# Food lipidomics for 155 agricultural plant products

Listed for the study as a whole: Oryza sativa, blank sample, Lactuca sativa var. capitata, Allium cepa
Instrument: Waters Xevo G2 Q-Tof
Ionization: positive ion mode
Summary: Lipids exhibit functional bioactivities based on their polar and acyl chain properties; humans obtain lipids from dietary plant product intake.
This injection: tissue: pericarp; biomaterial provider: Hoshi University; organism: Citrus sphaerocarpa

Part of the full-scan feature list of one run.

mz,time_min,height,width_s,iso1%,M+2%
299.1587,1.97,3.5e2,2,-,-
584.4281,1.98,7.6e2,2,-,-
617.4345,1.98,6.0e2,2,-,-
636.4301,1.98,5.6e2,5,-,-
111.0872,1.98,4.3e2,2,-,-
529.3350,1.98,1.1e3,4,-,-
630.4699,1.98,7.0e2,2,-,-
171.1456,1.98,5.5e2,2,-,-
493.3279,1.98,3.8e2,4,-,-
313.2499,1.99,7.3e2,3,35,-
602.4017,1.99,4.2e2,3,-,-
472.3399,1.99,3.7e2,1,-,-
530.3287,1.99,3.6e2,4,-,-
469.3236,1.99,7.6e2,1,-,-
436.3279,1.99,5.2e2,3,-,-
502.3934,2.00,5.4e2,4,-,-
353.2706,2.00,4.6e2,3,-,-
568.4051,2.00,4.2e2,3,-,-
630.4795,2.00,6.2e2,2,-,-
616.4709,2.00,5.9e2,3,-,-
602.3726,2.00,5.3e2,2,-,-
274.1541,2.00,3.9e2,2,-,-
435.3201,2.01,1.2e3,3,-,-
147.9306,2.01,8.6e2,5,-,-
171.1486,2.01,5.7e2,3,-,-
275.2551,2.01,4.1e2,3,-,-
664.4581,2.01,4.4e2,4,-,-
584.4365,2.01,3.9e2,1,-,-
396.2898,2.02,1.3e3,5,-,-
313.2546,2.02,9.3e2,4,-,-
207.1564,2.02,3.1e2,2,-,-
470.3601,2.03,1.2e3,4,-,-
170.1270,2.03,7.6e2,1,-,-
285.2241,2.03,4.4e2,2,-,-
600.4242,2.03,3.9e2,2,-,-
531.3877,2.03,1.0e3,3,-,-
571.4157,2.03,7.6e2,2,-,-
480.3089,2.03,6.8e2,2,-,-
163.0378,2.03,6.7e2,4,-,-
573.4314,2.03,5.1e2,3,-,-
199.1682,2.03,4.3e2,4,-,-
169.1302,2.03,3.2e2,4,-,-
544.3938,2.04,7.5e2,3,-,-
399.2857,2.04,4.3e2,2,-,-
630.4702,2.04,3.5e2,3,-,-
572.4277,2.04,7.8e2,2,-,-
678.4832,2.04,3.7e2,2,-,-
215.0125,2.04,3.7e2,2,-,-
498.3653,2.05,1.0e3,2,-,-
706.4578,2.05,8.4e2,2,-,-
587.4509,2.05,8.3e2,4,-,-
647.5035,2.05,5.2e2,2,-,-
480.3001,2.05,4.1e2,2,-,-
706.4807,2.06,3.9e2,5,-,-
570.4214,2.06,3.7e2,2,-,-
551.4126,2.06,3.5e2,5,-,-
149.0193,2.06,6.1e2,1,-,-
479.3468,2.06,4.8e2,2,-,-
674.5015,2.06,4.6e2,5,-,-
645.4919,2.06,3.7e2,4,-,-
530.3902,2.07,1.4e3,2,-,-
654.4784,2.07,6.0e2,2,-,-
313.2469,2.07,5.9e2,2,-,-
613.4503,2.07,4.9e2,1,62,-
655.4687,2.08,5.1e2,3,-,-
479.3568,2.08,4.4e2,3,-,-
451.3247,2.08,4.4e2,5,-,-
645.4715,2.08,3.7e2,9,-,-
364.2723,2.08,6.3e2,4,-,-
639.4374,2.08,5.2e2,2,-,-
383.2854,2.08,3.8e2,5,-,-
645.4553,2.08,3.5e2,2,-,-
499.3765,2.08,3.2e2,2,-,-
171.1492,2.09,9.2e2,7,-,-
638.4653,2.09,5.4e2,3,-,-
190.9585,2.09,8.4e2,4,-,-
336.3260,2.09,8.4e2,5,-,-
618.4438,2.09,7.4e2,3,-,-
207.1014,2.09,5.9e2,3,-,-
455.3468,2.09,4.9e2,1,-,-
674.4803,2.09,4.3e2,2,-,-
509.3513,2.09,3.8e2,4,-,-
336.3180,2.09,6.1e2,2,-,-
604.4450,2.09,4.8e2,1,-,-
452.3217,2.09,4.1e2,4,-,-
472.3439,2.09,3.5e2,4,-,-
147.9306,2.10,8.0e2,9,-,-
619.4373,2.10,7.5e2,4,-,-
655.4525,2.10,3.2e2,2,-,-
474.3912,2.10,1.2e3,2,-,-
285.2205,2.10,6.4e2,2,-,-
396.2847,2.10,4.3e2,2,-,-
315.2504,2.10,3.1e2,4,-,-
614.4439,2.11,3.6e2,1,-,-
487.3741,2.11,3.4e2,1,-,-
188.9580,2.11,7.2e2,4,-,-
613.4497,2.11,6.5e2,5,-,-
605.4682,2.11,3.7e2,2,-,-
609.4057,2.11,3.3e2,3,-,-
570.4230,2.12,6.6e2,2,-,-
215.0197,2.12,4.7e2,1,-,-
618.4707,2.12,1.1e3,5,-,-
687.4982,2.12,5.3e2,3,-,-
255.2304,2.12,4.2e2,1,-,-
704.4502,2.12,3.4e2,2,-,-
472.3530,2.12,3.1e2,2,-,-
646.4985,2.13,1.4e3,7,38,-
609.4181,2.13,4.6e2,5,-,-
587.4407,2.13,8.6e2,7,-,-
686.5028,2.13,4.3e2,5,-,-
633.4922,2.13,3.9e2,5,-,-
619.4584,2.14,8.6e2,3,-,-
149.9315,2.14,6.3e2,10,-,-
436.3284,2.14,5.6e2,10,-,-
137.1285,2.14,4.1e2,3,-,-
471.3474,2.15,1.1e3,3,-,-
619.4216,2.15,5.3e2,3,-,-
660.5024,2.15,4.6e2,3,-,-
509.3607,2.15,3.2e2,5,-,-
469.3315,2.16,9.1e2,6,-,-
207.1023,2.16,6.7e2,4,-,-
454.3315,2.16,6.0e2,3,-,-
510.3477,2.16,5.7e2,3,-,-
312.3629,2.16,5.2e2,4,-,-
455.3347,2.16,5.2e2,3,-,-
479.3481,2.16,4.7e2,5,-,-
149.0197,2.16,4.3e2,4,-,-
557.4165,2.16,3.7e2,3,-,-
169.1322,2.16,3.5e2,7,-,-
549.3875,2.17,5.3e2,4,-,-
588.3649,2.18,1.1e3,5,48,-
654.4660,2.18,6.4e2,5,-,-
704.4444,2.18,5.3e2,3,-,-
1131.7780,2.18,4.5e2,2,-,-
184.0729,2.19,9.0e2,5,-,-
301.2188,2.19,3.2e2,6,-,-
451.3225,2.20,6.6e2,4,-,-
714.5316,2.20,3.9e2,3,-,-
732.4755,2.20,3.6e2,5,-,-
700.5028,2.20,4.9e2,5,-,-
567.2810,2.20,3.4e2,3,-,-
591.4543,2.20,3.1e2,4,-,-
678.4343,2.20,3.1e2,7,-,-
638.4513,2.21,1.0e3,12,-,-
300.2878,2.21,4.7e2,5,-,-
425.3357,2.21,4.1e2,3,-,-
593.4250,2.22,6.0e2,3,-,-
655.4729,2.22,3.1e2,3,-,-
670.4934,2.23,7.8e2,6,-,-
472.3465,2.23,6.2e2,4,-,-
161.0601,2.23,5.7e2,3,-,-
677.4338,2.23,5.6e2,5,-,-
715.5243,2.23,4.5e2,6,-,-
337.2695,2.23,4.3e2,2,-,-
190.9573,2.24,6.6e2,8,-,-
619.4184,2.24,6.2e2,5,-,-
716.5248,2.24,5.6e2,6,-,-
215.0128,2.24,3.7e2,3,-,-
618.4356,2.25,8.1e2,5,-,-
674.4912,2.25,7.3e2,5,-,-
688.5192,2.25,5.6e2,3,-,-
716.5570,2.25,5.1e2,3,-,-
656.5142,2.25,3.2e2,7,-,-
521.3607,2.25,3.2e2,11,-,-
602.4333,2.26,3.8e2,5,-,-
615.4458,2.26,3.6e2,5,-,-
632.4920,2.26,3.1e2,5,-,-
600.4602,2.26,3.1e2,5,-,-
410.2980,2.27,8.9e2,3,-,-
171.1456,2.27,5.1e2,5,-,-
169.1351,2.27,4.3e2,10,-,-
675.5074,2.27,3.2e2,5,-,-
618.4175,2.28,7.5e2,5,-,-
170.1285,2.28,5.5e2,27,-,-
650.4305,2.28,3.8e2,6,-,-
332.2742,2.30,9.7e2,4,-,-
658.4850,2.30,4.2e2,4,-,-
171.1385,2.30,3.9e2,5,-,-
612.4742,2.31,8.4e2,4,-,-
631.4638,2.31,5.8e2,3,-,-
185.1171,2.31,4.9e2,5,-,-
472.3654,2.31,4.3e2,6,-,-
646.4829,2.32,4.2e2,7,-,-
679.4557,2.33,6.6e2,4,-,-
671.4924,2.34,7.1e2,7,-,-
171.1503,2.34,6.0e2,3,-,-
746.5547,2.34,5.8e2,3,-,-
630.4581,2.34,5.6e2,4,-,-
511.3713,2.34,5.1e2,10,-,-
512.3847,2.34,5.0e2,3,-,-
600.4652,2.34,3.4e2,2,-,-
197.0033,2.34,3.4e2,2,-,-
690.5165,2.36,3.5e2,6,-,-
645.4805,2.36,3.2e2,4,-,-
624.4637,2.36,4.5e2,9,-,-
583.4295,2.36,1.1e3,3,-,-
215.0149,2.36,6.2e2,1,-,-
700.5167,2.36,6.0e2,6,-,-
716.5332,2.36,5.1e2,6,-,-
629.4719,2.36,4.4e2,3,-,-
726.4887,2.37,5.5e2,5,-,-
690.4923,2.37,3.2e2,7,-,-
644.4838,2.37,1.4e3,2,-,-
449.1211,2.37,1.2e3,4,-,-
469.3326,2.37,7.6e2,4,-,-
257.2720,2.37,6.1e2,4,-,-
505.3668,2.37,4.9e2,7,-,-
623.4560,2.37,4.4e2,9,-,-
635.4327,2.37,3.4e2,2,-,-
656.4852,2.38,1.1e3,6,35,-
644.4637,2.38,1.1e3,5,-,-
436.3329,2.38,7.6e2,6,25,-
671.5030,2.38,6.6e2,3,-,-
171.1467,2.38,5.4e2,8,-,-
451.3217,2.38,1.2e3,7,-,-
630.4660,2.38,1.1e3,4,-,-
581.4062,2.38,3.7e2,5,-,-
715.5087,2.38,3.6e2,7,-,-
680.4341,2.38,3.4e2,5,-,-
683.4972,2.39,7.2e2,3,-,-
433.3142,2.39,4.8e2,3,-,-
577.4285,2.39,4.7e2,4,-,-
1266.9148,2.39,4.5e2,6,92,-
295.2450,2.39,3.4e2,7,-,-
412.2860,2.41,1.1e3,4,-,-
399.2834,2.41,1.1e3,4,-,-
674.5068,2.41,8.1e2,7,-,-
188.9577,2.41,7.6e2,22,-,-
593.4590,2.41,7.5e2,8,-,-
642.4721,2.41,6.2e2,9,-,-
295.2390,2.41,5.5e2,7,-,-
301.2155,2.41,3.8e2,9,-,-
725.5243,2.41,3.1e2,11,-,-
658.4869,2.43,7.5e2,5,-,-
565.3892,2.43,7.1e2,9,-,-
353.2878,2.43,4.4e2,6,-,-
985.6420,2.43,4.2e2,5,-,-
655.4575,2.43,3.7e2,4,-,-
271.2761,2.43,3.3e2,5,-,-
714.4935,2.45,7.0e2,7,-,-
642.4842,2.45,6.4e2,6,-,-
190.9584,2.45,5.8e2,5,-,-
529.3769,2.45,5.8e2,5,-,-
1269.9230,2.45,3.3e2,6,-,-
677.5138,2.45,3.2e2,7,-,-
526.3964,2.47,7.1e2,10,-,-
665.4656,2.47,6.0e2,8,-,-
654.5004,2.47,5.2e2,6,-,-
550.3700,2.47,5.1e2,5,-,-
710.5109,2.47,3.6e2,7,-,-
646.5064,2.47,3.2e2,7,-,-
441.3408,2.48,1.3e3,6,-,-
417.3149,2.48,5.0e2,12,-,-
337.2527,2.48,3.8e2,6,-,-
353.2760,2.49,9.0e2,11,-,-
647.5062,2.49,5.4e2,5,-,-
710.5016,2.49,4.0e2,7,-,-
660.4350,2.50,1.1e3,3,-,-
331.2831,2.50,9.1e2,3,-,-
190.9567,2.50,6.7e2,7,-,-
615.4833,2.50,5.9e2,8,-,-
681.4742,2.50,5.3e2,9,-,-
720.5352,2.50,5.0e2,3,-,-
721.5015,2.50,3.8e2,5,-,-
721.5248,2.50,3.7e2,9,-,-
668.4953,2.51,1.4e3,10,-,-
529.3645,2.51,9.4e2,3,-,-
423.3302,2.51,8.9e2,10,-,-
962.1976,2.51,4.7e2,4,63,-
748.4750,2.51,4.2e2,4,-,-
396.3350,2.51,3.7e2,5,-,-
770.5552,2.52,7.5e2,5,-,-
720.5018,2.52,4.6e2,7,-,-
207.1621,2.52,3.4e2,5,-,-
147.9350,2.53,4.3e2,4,-,-
201.1624,2.53,4.0e2,7,-,-
675.4051,2.53,3.1e2,7,-,-
598.4486,2.54,6.6e2,4,-,-
149.0256,2.54,5.6e2,8,-,-
646.4967,2.54,4.8e2,3,-,-
299.2034,2.54,4.3e2,2,-,-
626.4818,2.54,3.5e2,5,-,-
974.7010,2.55,1.3e3,3,126,-
1293.9310,2.55,8.0e2,3,-,-
1270.9476,2.55,5.4e2,5,66,-
583.4041,2.55,3.7e2,16,-,-
674.5455,2.55,3.6e2,5,-,-
531.3887,2.56,9.0e2,12,-,-
568.4149,2.56,7.9e2,4,-,-
970.2218,2.56,4.2e2,6,-,-
632.4821,2.56,4.1e2,5,65,-
604.4335,2.56,3.8e2,3,-,-
699.5152,2.57,1.4e3,6,-,-
726.5322,2.57,1.2e3,5,-,-
313.2529,2.57,1.1e3,20,-,-
714.5035,2.57,5.9e2,13,-,-
537.3895,2.57,4.4e2,8,-,-
996.7337,2.57,4.2e2,6,-,-
418.3191,2.57,3.1e2,13,-,-
626.4740,2.59,5.4e2,10,-,-
169.1330,2.59,4.2e2,10,-,-
722.5381,2.60,1.1e3,9,-,-
603.4419,2.60,1.1e3,5,-,-
636.4219,2.60,3.8e2,5,-,-
662.4831,2.62,6.4e2,9,-,-
337.2538,2.62,4.8e2,6,-,-
592.4401,2.62,4.4e2,8,-,-
319.2383,2.62,3.4e2,8,-,-
726.5253,2.64,1.0e3,11,-,-
282.2260,2.64,8.0e2,9,-,-
712.5189,2.64,6.8e2,10,-,-
773.5633,2.64,5.3e2,9,-,-
677.4101,2.64,5.2e2,9,-,-
661.4394,2.65,1.5e3,10,-,-
727.5290,2.65,1.1e3,10,-,-
662.4486,2.65,1.1e3,11,-,-
563.4480,2.65,1.0e3,5,-,-
979.1795,2.65,9.0e2,3,-,-
723.5358,2.65,8.8e2,6,-,-
978.1959,2.65,8.5e2,9,-,-
591.4338,2.65,6.9e2,11,-,-
772.5613,2.65,6.5e2,9,-,-
190.9607,2.65,5.4e2,6,-,-
990.2301,2.65,5.2e2,7,-,-
773.5791,2.65,5.0e2,9,-,-
188.9543,2.65,4.2e2,10,-,-
424.3327,2.65,3.3e2,12,-,-
522.3985,2.65,3.1e2,3,-,-
353.2794,2.68,1.2e3,8,-,-
417.3096,2.68,7.8e2,13,-,-
604.4394,2.68,7.1e2,4,-,-
683.4878,2.68,6.5e2,7,-,-
1301.9096,2.68,5.3e2,7,-,-
365.2708,2.68,4.8e2,9,-,-
660.4957,2.68,4.7e2,11,-,-
111.0940,2.68,4.4e2,10,-,-
645.4768,2.68,3.6e2,7,-,-
629.4910,2.68,3.4e2,7,-,-
553.4319,2.71,5.7e2,3,-,-
625.4763,2.72,6.0e2,10,-,-
647.4698,2.72,1.0e3,2,51,-
550.3897,2.72,8.6e2,2,-,-
149.9323,2.72,7.2e2,24,-,-
662.4400,2.72,4.6e2,2,-,-
612.4827,2.72,3.2e2,5,-,-
539.4050,2.73,1.1e3,8,41,-
641.4927,2.73,9.3e2,4,-,-
593.4518,2.73,7.8e2,2,-,-
628.4825,2.73,5.6e2,8,-,-
207.1636,2.73,4.1e2,2,-,-
271.2728,2.73,4.0e2,2,-,-
611.4638,2.74,1.1e3,9,-,-
664.4770,2.74,1.1e3,1,46,-
566.3722,2.74,9.6e2,4,-,-
646.4991,2.74,5.9e2,2,-,-
1298.9761,2.74,5.3e2,8,-,-
674.5245,2.74,4.6e2,4,-,-
682.5131,2.74,4.3e2,5,-,-
540.4211,2.74,4.2e2,4,-,-
701.5208,2.74,4.3e2,4,-,-
710.5311,2.74,4.2e2,2,-,-
383.2808,2.74,3.9e2,4,-,-
338.3299,2.74,3.3e2,2,-,-
647.5172,2.74,3.2e2,2,-,-
575.3956,2.74,1.2e3,2,-,-
661.4793,2.74,7.3e2,1,-,-
754.4511,2.74,6.0e2,3,-,-
648.4814,2.74,3.6e2,1,-,-
628.5142,2.74,3.5e2,4,-,-
686.5235,2.75,1.2e3,9,38,-
687.5351,2.75,9.1e2,5,-,-
607.2945,2.75,7.2e2,2,-,-
624.4498,2.75,6.8e2,3,-,-
718.5299,2.75,4.3e2,1,-,-
313.2592,2.75,3.1e2,3,-,-
147.9327,2.75,9.7e2,12,-,-
190.9590,2.75,6.6e2,4,-,-
673.5255,2.75,6.2e2,3,-,-
642.4829,2.76,5.6e2,2,-,-
724.5434,2.76,4.7e2,4,-,-
1298.9485,2.76,3.6e2,3,88,-
454.3394,2.77,1.1e3,5,-,-
663.4533,2.77,9.7e2,9,52,-
698.5349,2.77,8.5e2,4,-,-
774.5824,2.77,4.6e2,5,-,-
609.4459,2.77,4.2e2,2,-,-
1298.9233,2.77,3.5e2,6,-,-
612.4638,2.77,6.9e2,9,-,-
684.5083,2.77,6.9e2,2,-,-
664.4953,2.77,6.3e2,2,-,-
391.2763,2.77,5.0e2,2,-,-
656.4928,2.78,5.6e2,2,-,-
170.1272,2.78,4.2e2,2,-,-
199.1675,2.78,3.7e2,2,-,-
673.5097,2.78,4.7e2,7,-,-
533.3953,2.78,4.7e2,2,-,-
567.3929,2.78,3.3e2,1,-,-
686.5349,2.78,1.2e3,1,-,-
605.4558,2.78,6.1e2,2,-,-
700.5322,2.79,1.4e3,2,-,-
